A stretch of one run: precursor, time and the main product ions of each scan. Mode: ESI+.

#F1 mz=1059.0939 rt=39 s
78.876 (288), 91.046 (246), 114.888 (610), 121.060 (6055), 122.063 (561)
123.067 (205), 133.094 (254), 138.063 (280), 138.087 (10000), 139.091 (724)
140.094 (220), 922.012 (2634), 923.009 (728), 923.140 (258), 924.021 (159)

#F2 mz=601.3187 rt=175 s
110.065 (1682), 155.078 (1371), 157.095 (2139), 158.091 (1207), 199.100 (1371)
201.121 (1956), 209.089 (2047), 211.144 (1279), 217.116 (10000), 243.110 (1462)
256.161 (4697), 266.153 (1426), 328.147 (1536), 330.132 (1407), 357.208 (2668)
358.202 (1243), 360.111 (1371), 367.208 (1225), 422.734 (1298), 484.209 (1298)
489.362 (1225), 601.315 (1646)

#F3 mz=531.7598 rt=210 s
86.092 (1514), 117.098 (1600), 159.112 (1886), 173.126 (1558), 183.146 (2106)
203.101 (10000), 215.141 (2106), 272.119 (2150), 273.122 (1776), 282.180 (1600)
287.126 (1536), 290.132 (2390), 337.169 (1622), 341.949 (1798), 348.159 (1536)
353.132 (1514), 385.227 (1710), 426.178 (1536), 453.224 (1558), 500.274 (1514)
501.278 (2324), 518.223 (1688)

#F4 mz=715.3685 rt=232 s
147.070 (1372), 159.089 (3472), 160.091 (1372), 203.099 (2313), 229.147 (1412)
258.155 (2118), 298.196 (1804), 302.136 (1274), 316.161 (1432), 386.223 (1549)
414.215 (4685), 414.269 (1569), 415.214 (2744), 416.222 (2019), 424.170 (1353)
499.297 (1824), 513.283 (10000), 514.285 (5884), 515.282 (2313), 662.811 (1274)
713.427 (2764), 713.481 (1765)

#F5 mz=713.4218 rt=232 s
84.041 (1824), 127.088 (1509), 136.078 (1621), 157.053 (1442), 159.088 (6890)
169.099 (1711), 173.064 (1442), 191.078 (1621), 200.138 (4775), 203.103 (3762)
228.133 (4888), 272.173 (1599), 293.134 (1532), 298.196 (1418), 300.172 (2927)
369.187 (1577), 387.228 (1442), 400.207 (1532), 414.212 (10000), 415.217 (2072)
513.283 (4077), 524.017 (1666)

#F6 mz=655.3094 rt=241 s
98.098 (1179), 126.052 (1214), 129.095 (1357), 159.089 (1929), 165.072 (1250)
182.075 (1214), 197.133 (1250), 203.100 (10000), 204.046 (1571), 204.103 (1875)
217.142 (1232), 227.173 (1339), 312.172 (1214), 329.143 (1285), 353.226 (1232)
456.687 (1411), 528.952 (1196), 532.703 (1482), 550.662 (1268), 552.230 (1428)
586.751 (1375), 653.753 (1250)

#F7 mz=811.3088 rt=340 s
104.939 (346), 184.073 (346), 317.031 (293), 327.872 (346), 337.271 (298)
341.163 (304), 343.174 (277), 355.029 (277), 366.739 (304), 409.162 (666)
410.167 (405), 418.226 (341), 424.432 (298), 425.135 (10000), 426.139 (2397)
427.143 (1417), 428.130 (501), 437.306 (394), 447.961 (304), 484.301 (298)
607.027 (293), 647.062 (314)

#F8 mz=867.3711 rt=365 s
437.193 (169), 453.168 (10000), 454.171 (2949), 454.244 (103), 455.169 (1617)
456.171 (208)

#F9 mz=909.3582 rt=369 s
244.172 (676), 304.865 (445), 437.193 (10000), 437.285 (493), 438.203 (2075)
439.198 (644), 471.154 (739), 489.137 (604), 489.187 (556), 490.171 (493)
491.136 (1407), 493.341 (477), 495.021 (509), 495.155 (1097), 495.339 (533)
496.155 (509), 497.155 (994), 499.164 (1765), 500.166 (867), 609.076 (469)
621.298 (517), 655.112 (445)

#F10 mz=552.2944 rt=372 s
80.944 (1888), 81.039 (1400), 91.048 (1444), 107.082 (1245), 109.095 (1511)
119.085 (1666), 121.062 (9287), 135.080 (1200), 138.087 (1245), 140.065 (2200)
184.937 (1067), 205.056 (1089), 231.085 (1245), 252.037 (1355), 303.128 (1133)
437.190 (10000), 438.194 (2622), 441.138 (1067), 478.326 (1444), 491.171 (1245)
515.121 (1311), 549.417 (1155)

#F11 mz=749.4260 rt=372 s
115.057 (727), 134.998 (867), 163.101 (701), 234.969 (778), 244.753 (804)
254.099 (676), 320.239 (663), 334.012 (956), 335.221 (816), 336.222 (1301)
358.246 (663), 405.462 (663), 437.135 (829), 437.192 (10000), 438.199 (2104)
439.199 (1199), 477.414 (688), 522.067 (688), 552.156 (701), 624.995 (663)
637.064 (804), 746.669 (753)

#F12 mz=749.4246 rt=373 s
104.098 (1049), 287.239 (886), 315.070 (783), 335.218 (1418), 372.429 (753)
375.235 (1049), 394.143 (827), 434.831 (989), 437.193 (10000), 438.190 (2363)
438.237 (931), 462.115 (783), 463.009 (857), 489.103 (842), 502.122 (783)
511.096 (768), 515.141 (768), 518.965 (960), 541.428 (798), 585.039 (768)
646.370 (753), 725.571 (783)

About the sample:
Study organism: Homo sapiens
Acquired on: maXis
Preparation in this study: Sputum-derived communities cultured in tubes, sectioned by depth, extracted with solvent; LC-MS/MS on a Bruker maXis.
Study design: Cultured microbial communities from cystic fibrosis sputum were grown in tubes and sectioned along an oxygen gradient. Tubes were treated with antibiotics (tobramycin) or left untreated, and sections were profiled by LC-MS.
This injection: treatment: tobramycin; material: sputum culture section
Project: 3D WinCF Tubes
Accession: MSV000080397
